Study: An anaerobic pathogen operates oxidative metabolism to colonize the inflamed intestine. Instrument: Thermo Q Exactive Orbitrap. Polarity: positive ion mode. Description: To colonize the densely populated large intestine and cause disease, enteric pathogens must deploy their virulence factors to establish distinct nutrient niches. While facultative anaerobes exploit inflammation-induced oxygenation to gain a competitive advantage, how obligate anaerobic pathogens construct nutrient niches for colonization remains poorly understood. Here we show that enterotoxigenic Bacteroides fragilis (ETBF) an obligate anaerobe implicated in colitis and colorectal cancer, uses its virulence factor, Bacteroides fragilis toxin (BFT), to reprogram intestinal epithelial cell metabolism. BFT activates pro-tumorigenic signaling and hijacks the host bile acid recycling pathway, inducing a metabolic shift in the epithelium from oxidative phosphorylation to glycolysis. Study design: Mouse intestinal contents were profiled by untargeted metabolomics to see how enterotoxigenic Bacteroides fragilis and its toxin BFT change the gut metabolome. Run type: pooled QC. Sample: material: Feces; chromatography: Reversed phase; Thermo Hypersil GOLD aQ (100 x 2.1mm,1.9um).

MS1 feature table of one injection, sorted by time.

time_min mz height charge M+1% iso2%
28.17 134.0812 8.1e5 - - -
28.18 141.9587 1.4e6 - - -
28.19 89.5071 5.2e5 - - -
28.20 90.5262 6.8e5 - - -
28.21 141.9587 1.5e6 - - -
28.21 158.9614 9.9e5 - - -
28.21 99.0555 5.4e5 - - -
28.22 134.0812 8.3e5 - - -
28.23 90.5262 6.8e5 - - -
28.23 82.5376 3.9e5 - - -
28.25 134.0812 8.3e5 - - -
28.25 82.5376 3.4e5 - - -
28.27 141.9587 1.4e6 - - -
28.27 89.5071 5.4e5 - - -
28.27 83.0609 4.8e5 - - -
28.27 158.9614 8.4e5 - - -
28.27 90.5262 7.2e5 - - -
28.27 99.0555 5.5e5 - - -
28.30 90.5262 6.4e5 - - -
28.30 113.9637 1.3e6 - - -
28.31 139.9822 4.6e5 - - -
28.31 141.9587 1.4e6 - - -
28.31 134.0812 7.7e5 - - -
28.32 113.9636 1.3e6 - - -
28.34 90.5262 7.1e5 - - -
28.34 99.0554 5.5e5 - - -
28.34 99.0555 5.1e5 - - -
28.35 158.9614 8.0e5 - - -
28.36 99.0554 5.4e5 - - -
28.36 134.0812 8.1e5 - - -
28.36 90.5262 6.9e5 - - -
28.37 83.0609 5.0e5 - - -
28.38 90.5262 6.8e5 - - -
28.39 83.0609 5.0e5 - - -
28.39 82.5376 4.0e5 - - -
28.39 139.9822 4.7e5 - - -
28.40 90.5262 6.1e5 - - -
28.40 99.0554 5.3e5 - - -
28.40 141.9587 1.4e6 - - -
28.41 134.0812 8.1e5 - - -
28.41 125.9862 4.5e5 - - -
28.42 89.5071 5.1e5 - - -
28.43 139.9822 4.1e5 - - -
28.43 113.9636 1.4e6 - - -
28.43 158.0029 4.5e5 - - -
28.43 82.5376 3.6e5 - - -
28.44 139.9822 4.6e5 - - -
28.44 90.5262 7.1e5 - - -
28.44 82.5376 3.9e5 - - -
28.46 89.5071 4.2e5 - - -
28.46 90.5262 6.9e5 - - -
28.47 90.5262 6.8e5 - - -
28.47 99.0554 5.2e5 - - -
28.48 125.9862 4.0e5 - - -
28.48 139.9822 4.2e5 - - -
28.50 141.9587 1.5e6 - - -
28.50 134.0812 8.1e5 - - -
28.50 89.5071 4.8e5 - - -
28.51 141.9587 1.5e6 - - -
28.51 113.9636 1.4e6 - - -
28.53 90.5262 7.2e5 - - -
28.53 99.0554 5.3e5 - - -
28.54 76.0394 4.0e5 - - -
28.54 113.9636 1.3e6 - - -
28.54 125.9862 4.3e5 - - -
28.55 83.0609 5.3e5 - - -
28.55 141.9587 1.4e6 - - -
28.56 113.9636 1.4e6 - - -
28.56 99.0554 5.1e5 - - -
28.56 141.9587 1.4e6 - - -
28.56 90.5262 6.4e5 - - -
28.57 99.0555 5.2e5 - - -
28.57 113.9636 1.4e6 - - -
28.57 134.0812 8.3e5 - - -
28.57 90.5262 7.3e5 - - -
28.58 141.9587 1.5e6 1 3 -
28.59 83.0609 5.0e5 - - -
28.60 83.0609 5.1e5 - - -
28.60 141.9587 1.4e6 - - -
28.62 99.0555 5.5e5 - - -
28.62 76.0394 4.1e5 - - -
28.62 141.9587 1.4e6 - - -
28.62 134.0812 8.5e5 - - -
28.62 90.5262 7.3e5 - - -
28.63 139.9822 4.4e5 - - -
28.64 99.0555 5.4e5 - - -
28.65 162.9982 4.7e5 - - -
28.65 141.9587 1.5e6 - - -
28.65 113.9636 1.4e6 - - -
28.65 158.9614 9.4e5 - - -
28.65 89.5071 6.0e5 - - -
28.66 81.5211 3.3e5 - - -
28.66 285.2787 6.8e5 1 18 -
28.66 257.2474 6.3e5 1 15 -
28.66 239.2369 4.2e5 1 16 -
28.66 267.2682 4.0e5 1 17 -
28.67 134.0812 8.0e5 - - -
28.68 125.9862 4.2e5 - - -
28.69 90.5262 6.9e5 - - -
28.69 83.0609 5.0e5 - - -
28.70 90.5262 6.5e5 - - -
28.70 99.0555 5.4e5 - - -
28.70 141.9587 1.4e6 1 4 -
28.70 134.0812 8.2e5 - - -
28.71 134.0812 8.4e5 - - -
28.71 90.5262 7.0e5 - - -
28.72 139.9822 4.5e5 - - -
28.73 99.0555 5.2e5 - - -
28.74 141.9587 1.5e6 - - -
28.76 113.9636 1.4e6 - - -
28.76 158.9614 7.5e5 - - -
28.76 162.9982 5.0e5 - - -
28.77 82.5376 3.5e5 - - -
28.78 134.0811 7.9e5 - - -
28.78 158.9614 7.3e5 - - -
28.78 158.0029 4.2e5 - - -
28.79 141.9587 1.5e6 - - -
28.79 99.0554 5.5e5 - - -
28.80 90.5262 7.5e5 - - -
28.80 83.0609 5.3e5 - - -
28.80 99.0555 5.1e5 - - -
28.80 83.0609 4.6e5 - - -
28.81 141.9587 1.4e6 - - -
28.81 99.0554 4.9e5 - - -
28.82 99.0555 4.8e5 - - -
28.83 89.5071 5.8e5 - - -
28.83 99.0554 5.2e5 - - -
28.85 141.9587 1.5e6 - - -
28.85 113.9636 1.4e6 - - -
28.85 134.0812 8.0e5 - - -
28.85 90.5262 7.0e5 - - -
28.86 134.0812 8.0e5 - - -
28.86 125.9862 4.2e5 - - -
28.86 76.0394 4.2e5 - - -
28.87 141.9587 1.5e6 - - -
28.87 99.0555 5.2e5 - - -
28.87 113.9636 1.5e6 - - -
28.88 141.9587 1.5e6 - - -
28.88 158.0029 4.5e5 - - -
28.89 82.5376 3.7e5 - - -
28.89 141.9587 1.4e6 1 3 -
28.89 99.0555 4.9e5 - - -
28.91 113.9636 1.4e6 - - -
28.91 90.5262 7.3e5 - - -
28.91 141.9587 1.5e6 - - -
28.91 158.9614 9.1e5 - - -
28.92 139.9822 4.9e5 - - -
28.92 134.0812 8.0e5 - - -
28.92 99.0555 5.1e5 - - -
28.92 285.2787 3.4e5 1 23 -
28.92 83.0609 5.2e5 - - -
28.93 141.9587 1.5e6 - - -
28.94 134.0812 8.0e5 - - -
28.95 99.0554 5.1e5 - - -
28.95 158.0029 4.4e5 - - -
28.96 139.9822 4.4e5 - - -
28.98 134.0812 8.2e5 - - -
28.99 162.9982 4.9e5 - - -
28.99 113.9637 1.4e6 - - -
28.99 82.5376 3.7e5 - - -
28.99 89.5071 6.0e5 - - -
29.00 134.0812 8.3e5 - - -
29.00 99.0554 5.1e5 - - -
29.00 141.9587 1.5e6 - - -
29.00 113.9636 1.4e6 - - -
29.02 139.9822 4.0e5 - - -
29.03 158.9614 7.6e5 - - -
29.03 134.0812 8.4e5 - - -
29.04 141.9587 1.6e6 - - -
29.05 90.5262 7.0e5 - - -
29.07 89.5071 6.1e5 - - -
29.08 82.5376 3.7e5 - - -
29.08 83.0609 5.5e5 1 8 -
29.08 76.0394 4.2e5 - - -
29.09 125.9862 4.2e5 - - -
29.09 285.2787 3.5e5 1 20 -
29.10 90.5262 7.7e5 - - -
29.10 141.9587 1.5e6 - - -
29.11 141.9587 1.5e6 1 4 -
29.12 90.5262 7.0e5 - - -
29.12 99.0555 5.1e5 - - -
29.12 82.5376 3.5e5 - - -
29.13 83.0609 5.0e5 - - -
29.13 285.2788 3.4e5 1 17 -
29.13 141.9587 1.5e6 - - -
29.13 106.0864 7.6e5 - - -
29.14 158.9614 7.8e5 - - -
29.15 134.0812 7.9e5 - - -
29.16 82.5376 3.8e5 - - -
29.16 285.2788 3.1e5 - - -
29.17 99.0555 5.0e5 - - -
29.17 141.9587 1.5e6 - - -
29.18 139.9822 4.3e5 - - -
29.18 90.5262 7.4e5 - - -
29.18 125.9862 4.3e5 - - -
29.19 141.9587 1.5e6 - - -
29.19 134.0812 8.0e5 - - -
29.19 158.9614 7.5e5 - - -
29.19 162.9981 4.7e5 - - -
29.19 141.9587 1.5e6 - - -
29.20 89.5071 5.4e5 - - -
29.20 83.0609 5.2e5 - - -
29.20 113.9636 1.4e6 - - -
29.20 134.0812 8.2e5 - - -
29.22 99.0555 4.8e5 - - -
29.22 90.5262 6.8e5 - - -
29.23 90.5262 6.2e5 - - -
29.24 141.9587 1.5e6 1 4 -
29.25 83.0609 5.2e5 - - -
29.25 99.0555 5.2e5 - - -
29.26 90.5262 6.8e5 - - -
29.28 141.9587 1.6e6 1 4 -
29.29 113.9637 1.4e6 - - -
29.29 158.9614 8.2e5 - - -
29.31 141.9587 1.5e6 - - -
29.31 285.2787 4.2e5 1 16 -
29.31 257.2474 3.9e5 1 15 -
29.32 83.0609 5.4e5 - - -
29.32 89.5071 5.7e5 - - -
29.33 141.9587 1.6e6 - - -
29.33 90.5262 7.0e5 - - -
29.35 99.0554 5.2e5 - - -
29.35 285.2786 3.7e5 1 19 -
29.35 257.2473 3.1e5 1 20 -
29.36 113.9636 1.3e6 - - -
29.36 134.0812 8.6e5 - - -
29.36 125.9866 3.5e5 - - -
29.37 89.5071 5.2e5 - - -
29.38 99.0554 5.2e5 - - -
29.40 90.5262 8.1e5 - - -
29.40 90.5261 7.3e5 - - -
29.41 113.9636 1.4e6 - - -
29.41 99.0554 4.9e5 - - -
29.42 141.9587 1.5e6 - - -
29.42 158.9614 8.9e5 - - -
29.42 139.9822 4.6e5 - - -
29.43 89.5071 5.6e5 - - -
29.44 99.0554 4.7e5 - - -
29.46 141.9587 1.4e6 1 4 -
29.47 99.0554 4.8e5 - - -
29.48 141.9587 1.5e6 - - -
29.49 76.0394 4.2e5 - - -
29.49 113.9636 1.4e6 - - -
29.49 99.0554 4.8e5 - - -
29.50 90.5262 7.6e5 - - -
29.50 99.0554 4.7e5 - - -
29.51 113.9636 1.3e6 - - -
29.51 141.9587 1.5e6 - - -
29.51 89.5071 5.8e5 - - -
29.51 83.0609 5.1e5 1 9 -
29.52 82.5376 3.8e5 - - -
29.52 141.9587 1.6e6 - - -
29.52 83.0609 5.0e5 - - -
29.52 162.9982 4.6e5 - - -
29.52 99.0555 4.6e5 - - -
29.53 134.0812 8.4e5 - - -
29.53 90.5262 7.5e5 - - -
29.54 82.5376 3.5e5 - - -
29.55 83.0609 5.3e5 - - -
29.55 141.9587 1.5e6 - - -
29.56 89.5071 5.9e5 - - -
29.56 83.0609 5.1e5 1 8 -
29.56 82.5376 3.6e5 - - -
29.57 76.0394 4.1e5 - - -
29.57 113.9636 1.4e6 - - -
29.58 141.9587 1.4e6 - - -
29.58 90.5262 7.1e5 - - -
29.59 99.0554 5.1e5 - - -
29.60 141.9587 1.4e6 - - -
29.61 141.9587 1.5e6 - - -
29.61 90.5262 6.8e5 - - -
29.61 89.5071 5.8e5 - - -
29.62 134.0812 8.1e5 - - -
29.62 83.0609 5.5e5 - - -
29.62 99.0555 4.9e5 - - -
29.63 141.9587 1.5e6 - - -
29.65 90.5262 7.5e5 - - -
29.66 90.5262 7.0e5 - - -
29.66 99.0555 4.8e5 - - -
29.67 76.0394 4.1e5 - - -
29.67 141.9587 1.5e6 - - -
29.68 83.0609 5.2e5 - - -
29.69 285.2787 3.9e5 1 19 -
29.69 81.5211 3.1e5 - - -
29.71 139.9822 4.0e5 - - -
29.71 141.9587 1.5e6 1 3 -
29.72 113.9636 1.4e6 - - -
29.73 90.5262 7.7e5 - - -
29.73 89.5071 4.3e5 - - -
29.73 99.0554 4.8e5 - - -
29.74 89.5071 5.6e5 - - -
29.74 76.0394 4.1e5 - - -
29.74 141.9587 1.5e6 - - -
29.74 125.9862 4.0e5 - - -
29.75 83.0609 5.1e5 1 9 -
29.75 99.0554 4.6e5 - - -
29.76 113.9636 1.3e6 - - -
29.76 125.9862 4.1e5 - - -
29.77 90.5262 7.2e5 - - -
29.77 134.0811 8.5e5 - - -
29.78 113.9636 1.4e6 - - -
29.79 141.9587 1.5e6 1 4 -
29.79 90.5262 6.9e5 - - -
29.79 99.0554 4.9e5 - - -
29.79 82.5376 3.9e5 - - -
29.80 158.9614 7.0e5 - - -
29.82 89.5071 5.6e5 - - -
29.82 83.0609 5.2e5 - - -
29.82 113.9636 1.3e6 - - -
29.83 76.0394 4.2e5 - - -
29.83 90.5262 7.6e5 - - -
29.83 99.0554 4.7e5 - - -
29.85 141.9586 1.4e6 - - -
29.86 113.9636 1.3e6 - - -
29.87 90.5262 7.2e5 - - -
29.87 99.0554 4.8e5 - - -
29.88 134.0811 8.5e5 - - -
29.88 90.5262 7.2e5 - - -
29.88 99.0554 4.9e5 - - -
29.88 83.0609 5.2e5 - - -
29.90 158.9614 6.8e5 - - -
29.90 99.0554 4.6e5 - - -
29.91 162.9981 4.9e5 - - -
29.92 82.5376 3.7e5 - - -
29.93 113.9637 1.3e6 - - -
29.93 99.0554 4.8e5 - - -
29.95 141.9587 1.4e6 - - -
29.96 90.5262 7.9e5 - - -
29.96 83.0609 5.3e5 - - -
29.98 99.0554 5.0e5 - - -
